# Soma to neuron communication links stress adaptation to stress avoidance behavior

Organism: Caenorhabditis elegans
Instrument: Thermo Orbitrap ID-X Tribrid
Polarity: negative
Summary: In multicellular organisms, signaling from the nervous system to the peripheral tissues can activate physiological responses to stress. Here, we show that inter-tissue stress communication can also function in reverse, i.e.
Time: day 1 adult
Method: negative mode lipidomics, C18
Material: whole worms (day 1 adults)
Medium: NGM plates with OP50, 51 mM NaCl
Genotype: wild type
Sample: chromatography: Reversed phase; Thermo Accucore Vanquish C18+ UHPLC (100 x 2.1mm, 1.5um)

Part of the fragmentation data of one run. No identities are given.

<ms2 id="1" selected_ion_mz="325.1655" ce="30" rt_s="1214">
<mz>325.1679 87.9370</mz>
<I>999 502</I>
</ms2>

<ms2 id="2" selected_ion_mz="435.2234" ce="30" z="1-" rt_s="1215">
<mz>255.2341 59.0139 252.9787 76.0042</mz>
<I>999 508 480 367</I>
</ms2>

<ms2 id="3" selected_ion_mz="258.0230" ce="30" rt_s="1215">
<mz>173.0460 186.8596 78.1066</mz>
<I>999 324 276</I>
</ms2>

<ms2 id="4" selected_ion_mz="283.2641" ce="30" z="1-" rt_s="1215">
<mz>283.2642 283.1978 283.3468</mz>
<I>999 10 8</I>
</ms2>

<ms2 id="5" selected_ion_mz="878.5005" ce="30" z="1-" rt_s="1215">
<mz>237.3482 104.3854 647.4886 523.2542 234.6898</mz>
<I>999 905 847 839 760</I>
</ms2>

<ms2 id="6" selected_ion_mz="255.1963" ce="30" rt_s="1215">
<mz>255.1989 173.0458</mz>
<I>999 175</I>
</ms2>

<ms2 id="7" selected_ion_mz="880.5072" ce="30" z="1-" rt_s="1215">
<mz>281.2473 241.2164 262.7085 267.2310 621.2228</mz>
<I>999 746 505 383 370</I>
</ms2>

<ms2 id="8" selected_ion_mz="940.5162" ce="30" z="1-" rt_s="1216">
<mz>121.0293 590.9798</mz>
<I>999 72</I>
</ms2>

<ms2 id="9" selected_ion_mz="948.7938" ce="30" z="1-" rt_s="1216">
<mz>888.2208 281.2165 260.9647 563.4188</mz>
<I>999 885 875 793</I>
</ms2>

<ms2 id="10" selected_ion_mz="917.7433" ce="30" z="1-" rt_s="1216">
<mz>395.1886 854.0224 245.2320 452.7696 107.9841 104.0124</mz>
<I>999 962 867 853 832 823</I>
</ms2>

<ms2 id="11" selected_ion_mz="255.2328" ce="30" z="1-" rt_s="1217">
<mz>255.2327 173.0458</mz>
<I>999 7</I>
</ms2>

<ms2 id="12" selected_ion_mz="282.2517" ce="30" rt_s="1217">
<mz>282.2521 201.0261 112.9834 127.8499 204.0791</mz>
<I>999 131 77 69 62</I>
</ms2>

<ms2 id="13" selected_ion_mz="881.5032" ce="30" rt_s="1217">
<mz>281.2495 127.9703 551.9313 126.1069</mz>
<I>999 550 512 505</I>
</ms2>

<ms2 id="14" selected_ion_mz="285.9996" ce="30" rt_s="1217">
<mz>59.0137 273.1331 256.9937</mz>
<I>999 109 102</I>
</ms2>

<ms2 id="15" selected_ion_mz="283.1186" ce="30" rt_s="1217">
<mz>283.2641 282.2515 283.3468 283.1985</mz>
<I>999 15 8 7</I>
</ms2>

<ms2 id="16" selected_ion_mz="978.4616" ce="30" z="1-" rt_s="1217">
<mz>300.1065 572.4028 483.0256 153.9458 190.1683 237.0032</mz>
<I>999 988 954 950 922 892</I>
</ms2>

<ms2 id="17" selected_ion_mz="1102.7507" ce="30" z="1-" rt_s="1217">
<mz>283.2645 906.6216 479.3235 239.0117 231.2384 609.8409 597.9921 866.7001 355.0366 695.3170</mz>
<I>999 247 245 230 229 227 226 226 221 217</I>
</ms2>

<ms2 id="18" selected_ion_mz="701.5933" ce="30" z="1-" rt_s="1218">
<mz>641.5799 332.1768 300.9136 425.3497 172.2177 204.8304</mz>
<I>999 234 216 203 180 177</I>
</ms2>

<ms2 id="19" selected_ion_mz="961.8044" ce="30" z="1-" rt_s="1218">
<mz>689.5877 499.8034 380.4939 100.6950</mz>
<I>999 871 870 837</I>
</ms2>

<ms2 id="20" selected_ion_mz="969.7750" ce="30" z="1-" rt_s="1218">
<mz>542.6154 287.4760 192.6296 149.5832 101.3464</mz>
<I>999 996 995 899 850</I>
</ms2>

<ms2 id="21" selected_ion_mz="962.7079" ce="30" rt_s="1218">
<mz>147.9290 547.7299 182.6127 104.6110</mz>
<I>999 800 777 758</I>
</ms2>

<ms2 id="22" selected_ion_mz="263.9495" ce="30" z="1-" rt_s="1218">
<mz>192.5055 194.7318 166.1228 88.4281 135.9161 52.4794 126.4775 110.2527</mz>
<I>999 940 910 906 906 901 884 872</I>
</ms2>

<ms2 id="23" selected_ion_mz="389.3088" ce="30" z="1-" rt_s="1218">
<mz>59.0139 369.2829</mz>
<I>999 12</I>
</ms2>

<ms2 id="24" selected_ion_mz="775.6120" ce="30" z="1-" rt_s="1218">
<mz>715.5905 716.5951 529.0058 173.7862 377.3500</mz>
<I>999 267 77 77 73</I>
</ms2>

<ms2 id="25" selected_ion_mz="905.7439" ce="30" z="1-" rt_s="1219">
<mz>677.4045 309.0376 723.6234 240.0859</mz>
<I>999 905 874 822</I>
</ms2>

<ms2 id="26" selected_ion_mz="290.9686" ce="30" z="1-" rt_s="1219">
<mz>61.9882 127.0010 59.0139 141.0169 135.8353</mz>
<I>999 212 193 93 75</I>
</ms2>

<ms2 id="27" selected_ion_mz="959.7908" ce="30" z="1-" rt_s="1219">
<mz>634.1260 819.4378 200.1142 266.7060</mz>
<I>999 997 975 967</I>
</ms2>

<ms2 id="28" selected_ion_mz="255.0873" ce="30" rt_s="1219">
<mz>173.0457</mz>
<I>999</I>
</ms2>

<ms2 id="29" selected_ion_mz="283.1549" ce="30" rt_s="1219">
<mz>283.2641 283.1984</mz>
<I>999 8</I>
</ms2>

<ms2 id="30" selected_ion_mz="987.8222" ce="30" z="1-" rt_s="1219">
<mz>357.5013 637.8779 384.8258 216.4468 482.9533 146.4553</mz>
<I>999 964 947 905 844 808</I>
</ms2>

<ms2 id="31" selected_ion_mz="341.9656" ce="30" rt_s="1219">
<mz>112.9854 103.9118</mz>
<I>999 158</I>
</ms2>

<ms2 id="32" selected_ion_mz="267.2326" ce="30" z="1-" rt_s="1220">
<mz>267.2330 242.3013</mz>
<I>999 80</I>
</ms2>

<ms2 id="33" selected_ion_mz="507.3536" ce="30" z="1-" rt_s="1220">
<mz>59.0140 405.3004 91.1067</mz>
<I>999 277 233</I>
</ms2>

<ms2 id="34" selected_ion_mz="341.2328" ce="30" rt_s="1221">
<mz>112.9855 341.2336 59.0139 186.8727 243.1232</mz>
<I>999 563 303 239 223</I>
</ms2>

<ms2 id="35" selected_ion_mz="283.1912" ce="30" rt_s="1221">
<mz>283.2641 283.1972 283.3469</mz>
<I>999 10 8</I>
</ms2>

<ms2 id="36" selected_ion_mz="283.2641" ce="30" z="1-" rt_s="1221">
<mz>283.2641 283.1979 283.3463 283.3290</mz>
<I>999 9 7 6</I>
</ms2>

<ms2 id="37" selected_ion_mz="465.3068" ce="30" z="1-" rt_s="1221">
<mz>59.0137 405.2874 87.9575 393.1312</mz>
<I>999 396 61 59</I>
</ms2>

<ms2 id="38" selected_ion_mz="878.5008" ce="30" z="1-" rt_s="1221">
<mz>330.8051 369.5083 101.5351</mz>
<I>999 965 920</I>
</ms2>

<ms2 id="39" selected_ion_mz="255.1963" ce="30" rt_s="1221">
<mz>255.1984 173.0447</mz>
<I>999 175</I>
</ms2>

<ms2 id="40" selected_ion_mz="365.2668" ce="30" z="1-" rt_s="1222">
<mz>283.2651 365.2717 124.5998 304.5154 51.8301 65.2063 138.7297 59.7313 61.6494</mz>
<I>999 185 153 131 124 122 114 108 107</I>
</ms2>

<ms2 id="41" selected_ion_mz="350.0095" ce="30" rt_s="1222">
<mz>121.0297 59.0138 328.0197 91.9888</mz>
<I>999 413 288 223</I>
</ms2>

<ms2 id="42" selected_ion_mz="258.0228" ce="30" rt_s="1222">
<mz>173.0462 81.8656 97.2272 74.1643 67.7302 97.1444</mz>
<I>999 366 345 332 329 323</I>
</ms2>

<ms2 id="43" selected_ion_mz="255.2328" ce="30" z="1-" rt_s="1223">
<mz>255.2327 173.0455</mz>
<I>999 9</I>
</ms2>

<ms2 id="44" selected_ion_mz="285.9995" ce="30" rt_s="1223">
<mz>59.0138 84.0360 67.0168</mz>
<I>999 137 131</I>
</ms2>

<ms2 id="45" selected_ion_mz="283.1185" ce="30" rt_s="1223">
<mz>283.2641 282.2531 283.1986</mz>
<I>999 15 9</I>
</ms2>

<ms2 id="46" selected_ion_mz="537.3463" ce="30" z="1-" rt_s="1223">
<mz>59.0139 477.3254 493.7927 290.2463 158.9147</mz>
<I>999 952 367 359 351</I>
</ms2>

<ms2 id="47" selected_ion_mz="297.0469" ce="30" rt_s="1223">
<mz>275.7417 69.9276</mz>
<I>999 960</I>
</ms2>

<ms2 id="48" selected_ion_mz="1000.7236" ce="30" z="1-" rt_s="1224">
<mz>149.0214 333.7705 494.9791 126.9008 341.1931 318.0581 930.5027 947.8172 436.7553 157.8064</mz>
<I>999 993 929 925 899 887 881 876 871 861</I>
</ms2>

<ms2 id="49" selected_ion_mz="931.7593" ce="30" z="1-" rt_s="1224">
<mz>554.4767 847.3294 882.9470 152.8044 483.4826 772.7518 586.2853 252.0347 521.2866 478.8519</mz>
<I>999 974 966 954 947 934 923 917 889 880</I>
</ms2>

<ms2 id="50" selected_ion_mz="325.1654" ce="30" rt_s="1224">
<mz>325.1693 106.0554 209.8477</mz>
<I>999 339 338</I>
</ms2>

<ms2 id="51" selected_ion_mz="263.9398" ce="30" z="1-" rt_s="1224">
<mz>88.8644 99.0622 84.9090</mz>
<I>999 912 906</I>
</ms2>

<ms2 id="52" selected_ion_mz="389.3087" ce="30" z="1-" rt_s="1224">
<mz>59.0139 369.2806</mz>
<I>999 13</I>
</ms2>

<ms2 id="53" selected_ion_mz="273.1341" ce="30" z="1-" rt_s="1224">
<mz>273.1361 59.0137 213.0777 87.0092 127.0409 169.0882 136.9772 162.1499</mz>
<I>999 813 645 639 306 270 237 230</I>
</ms2>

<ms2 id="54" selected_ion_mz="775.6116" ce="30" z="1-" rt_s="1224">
<mz>715.5939 716.5886 116.1445 453.9838 118.8923</mz>
<I>999 217 88 85 78</I>
</ms2>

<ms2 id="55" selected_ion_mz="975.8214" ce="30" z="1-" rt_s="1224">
<mz>459.6559 657.1718 166.9226 716.5710</mz>
<I>999 919 905 888</I>
</ms2>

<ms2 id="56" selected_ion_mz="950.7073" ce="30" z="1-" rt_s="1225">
<mz>461.8164 507.3988 128.9791 155.7691 145.4707</mz>
<I>999 968 927 881 826</I>
</ms2>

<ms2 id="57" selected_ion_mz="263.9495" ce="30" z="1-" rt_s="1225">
<mz>188.0896 149.0490 222.1863 263.9468</mz>
<I>999 968 894 853</I>
</ms2>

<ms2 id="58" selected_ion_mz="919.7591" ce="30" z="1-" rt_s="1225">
<mz>279.1110 151.2821 113.3036 138.3052 107.5049</mz>
<I>999 841 833 793 769</I>
</ms2>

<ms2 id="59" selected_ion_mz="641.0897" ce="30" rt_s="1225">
<mz>89.0169 376.7707 543.0515 300.9256</mz>
<I>999 927 856 813</I>
</ms2>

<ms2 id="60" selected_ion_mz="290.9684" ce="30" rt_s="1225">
<mz>61.9883 59.0139 127.0015 73.9118 167.0678 96.1057</mz>
<I>999 333 132 110 101 100</I>
</ms2>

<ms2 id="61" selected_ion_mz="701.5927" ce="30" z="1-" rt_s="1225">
<mz>641.5727 308.0166 98.1380 256.5496 90.1549 97.4555</mz>
<I>999 315 308 297 296 290</I>
</ms2>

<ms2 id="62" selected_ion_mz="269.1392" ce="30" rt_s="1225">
<mz>143.0717</mz>
<I>999</I>
</ms2>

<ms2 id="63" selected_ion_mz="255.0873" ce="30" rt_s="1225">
<mz>173.0455</mz>
<I>999</I>
</ms2>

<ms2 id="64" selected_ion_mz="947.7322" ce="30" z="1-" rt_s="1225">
<mz>681.4822 182.8082 372.2206</mz>
<I>999 987 886</I>
</ms2>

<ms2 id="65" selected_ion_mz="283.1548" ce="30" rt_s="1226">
<mz>283.2642 283.1984</mz>
<I>999 10</I>
</ms2>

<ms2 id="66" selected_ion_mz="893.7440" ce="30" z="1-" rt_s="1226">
<mz>448.4281 144.0159 139.9401 200.9483</mz>
<I>999 985 979 938</I>
</ms2>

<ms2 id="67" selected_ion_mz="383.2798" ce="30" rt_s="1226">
<mz>383.2805 59.0138 53.5201 226.2899 102.5123 187.4228 204.3103</mz>
<I>999 686 476 447 409 400 387</I>
</ms2>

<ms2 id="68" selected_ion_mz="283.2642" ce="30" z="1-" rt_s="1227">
<mz>283.2642 283.1979 283.3466</mz>
<I>999 10 8</I>
</ms2>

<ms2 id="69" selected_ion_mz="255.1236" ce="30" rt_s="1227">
<mz>173.0456</mz>
<I>999</I>
</ms2>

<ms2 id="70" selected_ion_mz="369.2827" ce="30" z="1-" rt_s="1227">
<mz>369.2838 59.0139 141.1351 355.9144 236.2072 61.0019</mz>
<I>999 345 218 214 212 190</I>
</ms2>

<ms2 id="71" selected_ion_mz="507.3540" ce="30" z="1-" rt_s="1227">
<mz>59.0140 81.8670 55.6724 184.4597 60.6647</mz>
<I>999 392 381 376 345</I>
</ms2>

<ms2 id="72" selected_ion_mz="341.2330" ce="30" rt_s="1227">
<mz>112.9861 341.2342 87.0093 272.1976 59.0140 74.0349</mz>
<I>999 767 371 313 307 281</I>
</ms2>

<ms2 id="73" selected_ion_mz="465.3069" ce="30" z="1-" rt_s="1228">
<mz>59.0138 405.2886 77.6304 224.0980 61.0951 79.2516 112.2829</mz>
<I>999 334 78 73 68 67 67</I>
</ms2>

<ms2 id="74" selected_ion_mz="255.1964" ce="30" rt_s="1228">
<mz>255.1988 173.0453</mz>
<I>999 108</I>
</ms2>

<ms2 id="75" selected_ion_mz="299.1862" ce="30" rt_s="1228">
<mz>217.0029 59.0139 299.1899 237.2204 174.9923 95.8819 234.1542 194.9767</mz>
<I>999 984 506 234 230 197 186 186</I>
</ms2>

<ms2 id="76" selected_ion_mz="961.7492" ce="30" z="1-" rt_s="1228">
<mz>176.8250 126.1125 154.0834</mz>
<I>999 947 789</I>
</ms2>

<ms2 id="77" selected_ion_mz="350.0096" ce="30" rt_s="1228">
<mz>121.0295 59.0139 141.6369 54.7678 51.6326 142.4908 56.3740 141.6509</mz>
<I>999 366 145 137 132 125 123 123</I>
</ms2>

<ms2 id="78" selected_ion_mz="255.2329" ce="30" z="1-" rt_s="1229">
<mz>255.2327 173.0452</mz>
<I>999 10</I>
</ms2>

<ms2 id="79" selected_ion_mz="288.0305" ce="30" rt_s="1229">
<mz>59.0138 227.9729 203.9732 185.9621 228.9802 288.0309</mz>
<I>999 143 117 63 53 11</I>
</ms2>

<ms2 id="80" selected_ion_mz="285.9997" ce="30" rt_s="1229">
<mz>59.0138 225.9791 54.9811</mz>
<I>999 114 97</I>
</ms2>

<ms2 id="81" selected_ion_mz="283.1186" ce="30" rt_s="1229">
<mz>283.2642 282.2524 283.1985</mz>
<I>999 14 9</I>
</ms2>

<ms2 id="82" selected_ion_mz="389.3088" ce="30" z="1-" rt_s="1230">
<mz>59.0139 369.2828</mz>
<I>999 11</I>
</ms2>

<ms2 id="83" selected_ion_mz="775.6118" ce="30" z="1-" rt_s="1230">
<mz>715.5915 716.5973 117.0998 344.7504 466.2464 442.1559 202.8558 261.9390</mz>
<I>999 252 111 103 98 97 91 86</I>
</ms2>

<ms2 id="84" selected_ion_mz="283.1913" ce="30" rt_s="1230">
<mz>283.2641 283.1984</mz>
<I>999 8</I>
</ms2>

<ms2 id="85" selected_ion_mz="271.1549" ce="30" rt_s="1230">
<mz>87.0087 271.1529 261.2284 133.9682 227.1306 142.8645</mz>
<I>999 917 596 575 559 531</I>
</ms2>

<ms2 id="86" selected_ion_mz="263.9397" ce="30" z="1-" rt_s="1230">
<mz>203.9171 202.9302 198.7123 187.3489 53.6306 80.4890</mz>
<I>999 901 796 724 722 714</I>
</ms2>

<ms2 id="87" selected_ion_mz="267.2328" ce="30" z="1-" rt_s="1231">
<mz>267.2323 52.9739 206.2457 191.1902</mz>
<I>999 68 58 58</I>
</ms2>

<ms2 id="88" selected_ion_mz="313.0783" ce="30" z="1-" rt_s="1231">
<mz>91.0218 59.0139 87.0085</mz>
<I>999 178 83</I>
</ms2>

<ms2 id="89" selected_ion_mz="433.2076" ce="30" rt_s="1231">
<mz>244.9763 59.0138 87.0089 111.0459 98.9557 241.0589 178.0203</mz>
<I>999 853 390 378 364 362 325</I>
</ms2>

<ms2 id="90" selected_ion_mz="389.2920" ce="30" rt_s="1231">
<mz>59.0138 369.2786 153.5205</mz>
<I>999 11 10</I>
</ms2>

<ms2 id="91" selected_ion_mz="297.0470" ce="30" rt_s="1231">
<mz>212.0934 113.0598 154.0806</mz>
<I>999 702 669</I>
</ms2>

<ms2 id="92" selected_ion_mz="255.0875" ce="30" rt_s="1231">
<mz>173.0452</mz>
<I>999</I>
</ms2>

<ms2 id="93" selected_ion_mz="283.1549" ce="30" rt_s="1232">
<mz>283.2642</mz>
<I>999</I>
</ms2>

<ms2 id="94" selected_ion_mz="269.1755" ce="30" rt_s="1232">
<mz>269.1794 99.0077</mz>
<I>999 659</I>
</ms2>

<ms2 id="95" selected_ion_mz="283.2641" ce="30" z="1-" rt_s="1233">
<mz>283.2641 201.0253</mz>
<I>999 5</I>
</ms2>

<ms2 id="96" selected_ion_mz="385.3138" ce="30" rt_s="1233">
<mz>369.2852 59.0140 385.3145 74.9450 329.0611 247.1556</mz>
<I>999 599 537 526 520 481</I>
</ms2>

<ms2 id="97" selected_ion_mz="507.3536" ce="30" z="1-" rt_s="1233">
<mz>59.0140 175.3989 181.9665 126.2048</mz>
<I>999 312 288 260</I>
</ms2>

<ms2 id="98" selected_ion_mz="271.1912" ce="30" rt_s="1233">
<mz>271.1952 183.1028 87.0086 58.0195 51.0099 213.8035</mz>
<I>999 698 611 592 583 512</I>
</ms2>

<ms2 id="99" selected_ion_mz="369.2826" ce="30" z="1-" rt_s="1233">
<mz>369.2878 59.0138 287.9989 99.0079 249.1797</mz>
<I>999 368 231 209 171</I>
</ms2>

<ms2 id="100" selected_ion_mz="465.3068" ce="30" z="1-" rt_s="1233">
<mz>59.0138 405.2837 95.0237 171.1302 158.9967</mz>
<I>999 365 67 63 59</I>
</ms2>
